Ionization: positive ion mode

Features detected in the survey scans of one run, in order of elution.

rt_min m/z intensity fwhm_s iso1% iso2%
16.89 551.525 3.2e1 9 - -
16.89 584.596 3.1e1 13 - -
16.89 526.520 3.0e1 5 - -
16.89 558.504 3.0e1 4 - -
16.89 722.715 2.5e1 3 - -
16.89 436.358 1.5e1 6 - -
16.89 517.449 1.3e1 9 - -
16.89 185.113 1.3e1 6 - -
16.89 847.662 1.1e1 5 - -
16.90 565.542 4.7e1 17 - -
16.90 682.623 3.5e1 4 - -
16.90 182.191 2.7e1 8 - -
16.90 710.650 2.4e1 10 - -
16.90 675.656 2.4e1 7 - -
16.90 559.495 2.2e1 4 - -
16.90 579.558 5.0e1 3 - -
16.90 273.165 4.2e1 9 - -
16.90 427.292 3.7e1 3 - -
16.90 656.614 3.3e1 4 - -
16.90 567.567 2.9e1 3 - -
16.90 301.147 2.3e1 6 - -
16.90 498.510 1.8e1 3 - -
16.90 609.488 1.6e1 5 - -
16.91 536.512 5.3e1 18 - -
16.91 702.685 3.9e1 9 - -
16.91 704.705 3.8e1 6 - -
16.91 540.537 3.3e1 5 - -
16.91 215.127 3.1e1 7 - -
16.91 615.547 2.5e1 7 - -
16.91 711.666 1.6e1 5 - -
16.91 495.474 1.5e1 3 - -
16.91 136.020 1.5e1 12 - -
16.91 147.933 9.1e0 7 - -
16.92 273.168 4.6e1 9 - -
16.92 601.539 3.6e1 9 - -
16.92 716.702 3.2e1 4 - -
16.92 629.568 3.1e1 5 - -
16.92 684.633 2.9e1 5 - -
16.92 677.665 2.7e1 3 - -
16.92 714.679 2.4e1 3 - -
